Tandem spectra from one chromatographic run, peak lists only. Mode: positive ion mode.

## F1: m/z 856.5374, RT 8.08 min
60.0815=4 86.0970=18 124.9999=12 184.0732=100 185.0767=5 856.5300=8

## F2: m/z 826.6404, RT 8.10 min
60.0816=3 86.0970=17 124.9999=8 184.0732=100 185.0770=3 768.5886=15 769.5936=5

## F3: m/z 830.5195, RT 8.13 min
60.0816=4 86.0970=18 124.9999=10 184.0733=100 185.0766=5 772.5881=4 830.5195=9

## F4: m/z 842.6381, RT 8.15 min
59.0612=2 60.0815=4 86.0970=17 125.0000=9 184.0733=100 185.0770=2 784.5837=18 785.5867=5

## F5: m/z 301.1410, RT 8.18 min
75.9166=1 93.1297=1 102.0918=4 106.0658=10 150.9908=2 164.9201=4 270.9803=2 301.1413=100

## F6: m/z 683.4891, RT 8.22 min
57.0707=5 67.0549=3 69.0706=3 71.0862=5 73.0475=3 78.0111=16 81.0704=5 85.1017=3 91.0582=3 95.0860=6 109.1016=3 136.0162=3 252.2318=3 262.2525=2 298.2297=3 316.2395=5 334.2070=2 352.2165=10 359.0273=3 428.2339=3 429.0871=4 526.4380=2 562.4148=100 563.4183=21 638.4307=16 639.4349=3

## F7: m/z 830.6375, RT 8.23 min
60.0815=3 86.0969=15 124.9999=8 184.0732=100 185.0763=3 772.5840=16 773.5893=4

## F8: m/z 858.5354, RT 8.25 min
60.0816=4 86.0970=21 124.9998=10 146.9819=3 184.0733=100 185.0769=8 858.5381=10

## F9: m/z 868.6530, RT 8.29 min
86.0970=17 125.0000=9 184.0733=100 185.0769=3 198.0893=2 810.5998=17 811.6019=7

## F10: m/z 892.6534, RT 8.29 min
86.0970=18 125.0000=9 184.0732=100 185.0769=3 834.5991=20 835.6031=7

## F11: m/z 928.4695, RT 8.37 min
86.0970=21 125.0000=12 184.0733=100 185.0769=5 928.4731=14

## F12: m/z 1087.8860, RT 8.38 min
81.0705=4 95.0861=4 109.1017=3 184.0734=2 280.2644=2 316.2384=3 334.2503=58 335.2536=6 544.4489=100 545.4520=17

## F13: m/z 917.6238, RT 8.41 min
86.0969=20 124.9998=11 184.0732=100 185.0768=4 858.5316=3 859.5332=4 917.6255=4

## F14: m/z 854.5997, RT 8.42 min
60.0815=3 86.0969=15 124.9999=9 184.0731=100 185.0768=3 854.6024=12

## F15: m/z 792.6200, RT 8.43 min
60.0815=3 86.0970=17 124.9999=9 184.0732=100 185.0770=2 734.5688=18 735.5709=4

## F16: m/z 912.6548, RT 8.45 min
86.0970=16 124.9999=9 184.0732=100 185.0768=3 854.6028=24 855.6058=8

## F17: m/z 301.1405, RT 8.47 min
101.9888=2 102.0919=5 106.0655=15 123.9958=3 138.8712=3 185.9548=3 301.1418=100

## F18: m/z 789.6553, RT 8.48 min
59.0611=2 60.0816=3 86.0970=15 124.9998=7 184.0732=100 185.0769=3 731.6047=10 732.6075=3

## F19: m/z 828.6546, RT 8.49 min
60.0815=3 86.0969=14 124.9999=9 184.0732=100 185.0774=3 770.6062=17 771.6066=6

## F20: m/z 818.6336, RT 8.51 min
60.0815=3 86.0969=18 124.9999=9 146.9817=3 184.0732=100 185.0766=2 760.5843=17 761.5864=4

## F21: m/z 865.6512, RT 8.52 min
60.0816=3 69.0704=2 71.0861=3 81.0703=2 83.0860=2 86.0970=17 95.0858=3 109.1013=2 124.9999=11 184.0733=100 185.0769=3 605.5502=12 606.5538=4 865.6599=5

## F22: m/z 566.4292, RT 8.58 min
59.0610=2 94.0657=2 95.0855=1 280.2637=36 281.2668=3 435.1372=1 444.4523=1 508.4731=18 509.4759=2 530.4552=2 566.4309=100

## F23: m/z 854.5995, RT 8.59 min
60.0815=3 86.0970=16 125.0000=9 184.0733=100 185.0767=2 854.6042=14

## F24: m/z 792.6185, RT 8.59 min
60.0816=3 86.0970=15 125.0000=7 184.0733=100 185.0767=3 734.5690=17 735.5691=5

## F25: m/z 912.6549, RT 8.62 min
86.0970=19 124.9999=10 146.9820=2 184.0733=100 185.0766=2 854.6025=21 855.6094=10

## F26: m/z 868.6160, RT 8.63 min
86.0970=37 125.0003=6 139.0155=23 146.9820=6 184.0733=70 185.0773=4 198.0890=100 810.5938=2 868.6179=18

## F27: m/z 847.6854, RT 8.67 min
60.0816=3 86.0969=19 124.9999=9 184.0733=100 185.0769=6 760.5847=14 761.5883=6

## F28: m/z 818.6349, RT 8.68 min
60.0816=3 86.0970=15 125.0000=8 184.0732=100 185.0770=3 760.5847=18 761.5884=5

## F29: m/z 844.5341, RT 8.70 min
86.0970=25 104.1075=3 125.0000=9 184.0733=100 185.0773=3 504.3513=3 786.5992=6 844.5342=11

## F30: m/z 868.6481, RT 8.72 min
86.0970=18 125.0000=9 184.0732=100 185.0771=2 810.5997=17 811.6014=6

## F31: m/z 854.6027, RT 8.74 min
60.0816=4 86.0970=18 125.0000=8 184.0734=100 185.0765=3 854.6032=14

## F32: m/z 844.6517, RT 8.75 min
60.0816=3 86.0970=17 125.0000=8 184.0733=100 185.0770=3 786.5999=12 787.6005=4

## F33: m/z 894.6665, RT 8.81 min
86.0969=18 124.9999=9 184.0731=100 185.0766=3 836.6148=18 837.6173=6

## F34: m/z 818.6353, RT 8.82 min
60.0815=3 86.0969=16 124.9999=9 184.0732=100 185.0771=2 760.5840=20 761.5885=7

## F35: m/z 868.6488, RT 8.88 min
86.0969=14 124.9999=8 184.0732=100 185.0767=3 810.5993=19 811.6029=7

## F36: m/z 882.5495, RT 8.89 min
86.0970=19 124.9998=12 184.0732=100 185.0766=4 882.5519=11

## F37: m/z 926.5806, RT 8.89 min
69.0706=3 71.0737=7 71.0864=3 79.0550=3 86.0970=42 91.0546=3 91.9298=3 93.0707=4 95.0860=5 107.0933=2 125.0001=9 146.9816=69 184.0732=68 185.0768=3 354.0563=2 416.4235=2 653.5481=8 675.5312=27 676.5378=4 752.4235=2 799.5224=11 800.5204=3 858.5982=100 859.5983=36

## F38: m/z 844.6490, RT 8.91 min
60.0815=3 86.0970=15 124.9999=7 184.0732=100 185.0770=3 786.5992=16 787.6036=6

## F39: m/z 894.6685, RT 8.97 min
86.0970=17 124.9999=9 146.9816=2 184.0733=100 185.0769=3 836.6161=19 837.6183=7

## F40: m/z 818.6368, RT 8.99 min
59.0612=2 60.0815=3 86.0969=17 124.9999=9 184.0733=100 185.0771=3 760.5848=19 761.5901=6

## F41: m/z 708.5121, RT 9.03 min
57.0707=15 249.8469=3 251.0473=2 295.8885=2 327.0775=35 383.1404=59 384.1416=2 439.2033=56 440.2082=10 447.4243=2 455.9957=2 495.2654=100 496.2651=15 551.3279=49 552.3299=11 607.3894=35 608.3939=5 663.4526=99 664.4553=36 708.5121=12

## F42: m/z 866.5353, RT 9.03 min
67.0549=3 71.0862=2 81.0704=3 83.0818=2 86.0970=37 95.0859=3 109.1015=3 124.9999=9 146.9816=43 184.0733=100 194.0109=2 596.9587=3 603.5344=4 618.4914=3 625.5146=8 626.5181=4 808.5813=31 809.5840=11 866.5329=11

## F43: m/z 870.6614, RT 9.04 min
86.0970=25 104.1073=2 125.0001=11 146.9819=2 163.0145=2 184.0732=100 185.0768=8 502.3287=2 812.6135=14 813.6149=2

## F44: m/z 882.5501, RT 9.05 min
86.0970=18 124.9999=11 184.0733=100 185.0770=5 882.5513=9

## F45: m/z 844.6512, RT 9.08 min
60.0816=3 86.0970=13 124.9999=7 184.0733=100 185.0769=3 786.6006=21 787.6044=8

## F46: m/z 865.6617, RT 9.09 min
60.0815=4 86.0969=18 124.9999=11 146.9811=3 184.0732=100 185.0762=3 808.5783=4 865.6539=4

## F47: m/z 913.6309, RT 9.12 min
86.0971=16 124.9998=11 184.0733=100 730.5647=2 913.6407=11

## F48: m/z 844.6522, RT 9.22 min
60.0815=3 86.0970=16 124.9999=10 184.0733=100 185.0766=3 786.6003=20 787.6029=6

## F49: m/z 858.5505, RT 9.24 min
60.0816=4 81.0705=2 86.0970=19 124.9999=11 184.0733=100 185.0775=3 330.2198=5 676.5424=3 744.5463=2 812.5408=4 813.5562=5 814.5425=4 858.5530=13

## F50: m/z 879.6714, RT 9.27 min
86.0970=16 124.9999=11 184.0733=100 185.0765=2 812.5193=4 879.6752=5

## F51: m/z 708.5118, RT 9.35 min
57.0707=16 74.0970=3 251.0466=3 327.0777=35 328.0816=3 383.1404=56 384.1428=10 439.2039=55 440.2095=11 495.2659=100 496.2682=19 551.3273=39 552.3302=7 607.3898=30 608.3937=7 640.4956=2 663.4532=94 664.4557=27 708.5071=14

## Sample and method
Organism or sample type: Homo sapiens
Extract: chloroform/methanol (2:1)
Material: plasma
Title: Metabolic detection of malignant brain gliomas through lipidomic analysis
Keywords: Malignant brain gliomas, Lipidomics
